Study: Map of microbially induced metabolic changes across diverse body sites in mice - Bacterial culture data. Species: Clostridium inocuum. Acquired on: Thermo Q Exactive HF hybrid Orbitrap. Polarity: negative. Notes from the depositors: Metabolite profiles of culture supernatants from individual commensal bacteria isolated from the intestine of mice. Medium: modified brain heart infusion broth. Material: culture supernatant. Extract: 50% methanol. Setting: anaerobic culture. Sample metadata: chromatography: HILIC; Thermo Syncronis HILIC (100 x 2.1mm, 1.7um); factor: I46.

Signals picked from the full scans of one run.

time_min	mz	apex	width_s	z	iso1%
0.57	183.933	2.7e5	4	1	2
0.57	146.923	1.4e5	5	-	-
0.57	171.946	1.4e5	5	1	3
0.58	89.024	9.4e5	5	1	2
0.58	99.925	8.5e5	5	-	-
0.58	112.985	7.3e5	5	1	2
0.58	190.928	3.8e5	5	1	2
0.58	91.003	3.2e5	5	1	2
0.58	146.938	2.8e5	5	-	-
0.58	128.035	2.0e5	4	1	4
0.58	83.025	1.5e5	5	-	-
0.60	197.807	8.1e5	12	1	2
0.60	195.810	6.2e5	11	-	-
0.64	144.045	3.0e5	4	1	9
0.65	130.944	2.0e5	8	-	-
0.67	312.835	2.3e5	9	-	-
0.68	150.055	1.4e5	3	1	7
0.68	180.102	1.1e5	2	-	-
0.69	131.071	2.6e5	3	-	-
0.69	183.933	2.2e5	3	-	-
0.69	83.025	1.7e5	2	-	-
0.69	200.092	1.5e5	4	1	9
0.70	134.894	5.7e5	14	-	-
0.70	112.985	4.8e5	4	1	2
0.70	136.891	1.8e5	13	-	-
0.70	136.040	1.2e5	3	-	-
0.70	200.128	1.1e5	3	1	7
0.72	298.941	1.4e6	2	1	4
0.72	118.004	4.4e5	3	-	-
0.73	105.960	2.1e6	3	-	-
0.73	90.009	1.2e6	3	-	-
0.73	234.819	3.6e5	4	-	-
0.73	121.981	1.6e5	4	-	-
0.74	105.989	1.6e6	4	-	-
0.74	200.858	8.4e5	4	-	-
0.74	244.847	2.6e5	4	-	-
0.74	201.858	1.8e5	4	1	4
0.74	130.944	1.3e5	6	-	-
0.74	98.949	1.2e5	4	-	-
0.75	116.928	1.5e6	6	-	-
0.75	231.930	3.9e5	7	1	4
0.75	96.960	2.6e5	4	-	-
0.75	124.954	1.9e5	4	-	-
0.75	117.928	1.7e5	6	1	5
0.75	59.996	1.2e5	3	-	-
0.77	185.924	2.4e5	3	-	-
0.77	139.931	1.9e5	3	-	-
0.78	85.999	5.9e5	4	-	-
0.78	216.853	1.3e5	5	-	-
0.79	183.897	1.5e5	4	-	-
0.82	135.970	2.1e5	4	-	-
0.82	155.873	1.1e5	5	-	-
0.83	131.071	6.1e5	2	-	-
0.83	316.737	1.7e5	9	-	-
0.84	99.925	6.1e5	9	-	-
0.85	145.050	1.2e5	4	-	-
0.89	312.835	2.0e5	13	1	3
0.92	89.024	2.0e6	5	1	3
0.92	229.032	1.4e5	3	1	6
0.92	161.045	1.2e5	4	1	5
0.92	260.969	1.2e5	4	1	9
0.93	200.092	1.5e6	3	1	10
0.93	103.040	5.6e5	4	1	4
0.93	156.102	3.8e5	3	1	7
0.93	91.003	2.4e5	12	-	-
0.93	202.964	1.1e5	3	-	-
0.94	200.128	8.5e5	4	1	10
0.94	197.807	5.0e5	9	1	2
0.94	195.810	4.0e5	9	1	2
0.94	112.985	3.1e5	11	1	2
0.98	234.819	1.8e5	13	-	-
0.99	134.894	3.2e5	41	-	-
1.04	188.949	1.6e5	6	1	2
1.06	171.946	1.7e5	8	1	3
1.11	111.019	2.1e6	11	1	4
1.11	186.076	3.1e5	13	1	9
1.14	105.960	1.5e5	5	-	-
1.51	116.920	6.7e5	37	1	7
1.51	218.084	3.0e5	12	-	-
1.51	105.989	2.3e5	20	-	-
1.51	83.025	1.4e5	3	-	-
1.52	158.045	1.2e6	7	1	6
1.52	218.048	8.9e5	6	1	7
1.52	114.056	5.7e5	7	1	5
1.52	147.066	4.9e5	9	1	5
1.52	99.925	3.8e5	47	-	-
1.52	173.962	1.9e5	11	-	-
1.52	174.059	1.4e5	6	1	6
1.52	186.076	1.3e5	7	1	8
1.53	234.112	8.0e5	5	1	14
1.54	144.923	5.2e6	26	1	0
1.54	117.919	1.7e5	23	1	4
1.55	115.920	6.4e6	37	-	-
1.55	145.923	6.0e5	25	1	9
1.55	113.926	3.4e5	37	-	-
1.56	100.933	1.4e7	25	1	0
1.56	343.138	4.3e5	11	1	16
1.56	75.008	1.7e5	5	-	-
1.57	98.939	7.4e5	24	-	-
1.57	247.998	4.1e5	12	1	6
1.57	83.025	1.3e5	9	-	-
1.58	89.024	1.4e6	10	1	3
1.58	257.113	1.2e5	9	1	12
1.60	234.076	8.1e5	8	1	12
1.60	190.964	6.9e5	15	-	-
1.60	84.009	3.0e5	9	-	-
1.60	190.086	1.4e5	7	1	12
1.60	61.988	1.1e5	13	-	-
1.62	130.087	1.7e5	8	1	5
1.64	172.097	4.2e6	9	1	0
1.64	169.991	3.1e6	4	1	6
1.64	126.001	2.5e6	4	1	5
1.64	131.034	5.2e5	10	1	4
1.64	102.932	3.8e5	25	-	-
1.64	184.097	3.6e5	6	1	7
1.64	173.100	3.4e5	8	1	3
1.64	142.928	2.7e5	26	-	-
1.64	144.066	1.6e5	7	1	4
1.65	132.867	2.6e5	21	-	-
1.66	134.864	1.5e5	17	-	-
1.67	231.930	4.0e5	21	-	-
1.67	202.107	1.3e5	9	-	-
1.68	128.017	8.8e6	5	1	6
1.68	101.933	1.5e6	25	-	-
1.68	158.081	9.8e5	8	1	6
1.68	126.904	8.4e5	23	-	-
1.68	184.061	1.8e5	14	-	-
1.68	241.118	1.8e5	13	1	11
1.69	172.007	2.5e6	5	1	6
1.69	84.009	5.4e5	5	1	2
1.69	101.006	4.8e5	5	1	3
1.69	345.020	1.6e5	4	-	-
1.70	271.931	1.9e5	6	1	7
1.71	135.970	2.9e5	46	-	-
1.73	116.035	2.1e5	10	-	-
1.76	117.042	1.3e5	2	-	-
1.78	73.029	1.1e6	13	1	2
1.79	117.019	2.0e7	13	1	0
1.79	118.022	8.9e5	13	1	2
1.79	99.008	4.6e5	13	-	-
1.81	216.943	5.8e5	12	1	4
1.86	257.027	2.2e5	11	-	-
1.88	84.009	1.5e5	3	-	-
2.01	178.050	3.7e5	8	1	9
2.24	119.034	3.1e6	14	1	0
2.24	218.959	1.5e5	11	1	3
2.24	120.038	1.4e5	14	1	2
2.24	59.013	1.3e5	14	-	-
2.33	225.087	2.5e6	16	1	10
2.38	241.118	1.0e6	21	1	12
2.49	131.071	2.4e5	40	-	-
2.55	206.081	1.5e5	12	1	10
2.58	117.055	1.7e6	29	1	5
2.59	202.107	4.3e5	14	1	9
2.60	103.040	6.3e5	26	1	4
2.68	130.050	3.9e5	15	1	4
2.71	227.103	4.2e5	19	1	10
2.71	190.053	3.0e5	14	-	-
2.82	89.040	1.2e5	3	-	-
2.87	89.008	1.2e5	3	1	4
2.88	122.024	2.2e5	16	1	6
2.88	228.032	1.8e5	13	-	-
2.88	89.040	1.2e5	5	-	-
2.92	89.040	1.2e5	3	-	-
2.94	89.040	1.3e5	2	-	-
2.95	259.074	1.4e5	21	-	-
2.96	89.039	1.1e5	3	-	-
2.99	188.092	1.3e5	14	-	-
3.06	89.040	1.2e5	2	-	-
3.08	89.008	1.2e5	4	-	-
3.12	89.040	1.3e5	4	-	-
3.15	89.008	1.5e5	4	-	-
3.16	89.008	1.3e5	3	-	-
3.18	89.040	1.4e5	2	-	-
3.19	89.009	1.9e5	3	-	-
3.20	227.103	1.2e6	11	1	10
3.21	90.027	1.0e6	55	1	1
3.21	201.037	5.5e5	40	1	6
3.21	83.025	2.4e5	5	-	-
3.22	89.024	3.1e7	57	1	0
3.22	84.009	1.0e6	20	1	3
3.22	129.016	1.4e5	46	-	-
3.24	134.894	4.2e5	38	-	-
3.24	157.011	3.9e5	86	1	5
3.24	183.933	2.7e5	40	-	-
3.24	136.891	1.3e5	20	-	-
3.26	89.040	2.3e5	4	-	-
3.27	188.949	9.8e5	25	1	3
3.27	258.097	3.8e5	7	1	12
3.27	98.939	3.5e5	25	-	-
3.27	145.923	2.6e5	28	1	8
3.27	200.858	2.5e5	10	-	-
3.27	234.819	1.2e5	6	-	-
3.28	100.933	6.7e6	27	1	0
3.28	101.933	7.3e5	26	1	5
3.30	89.009	1.2e5	4	1	6
3.32	75.008	2.6e5	43	1	2
3.32	89.040	1.6e5	3	-	-
3.35	225.087	1.1e6	11	1	9
3.35	114.019	4.3e5	8	1	5
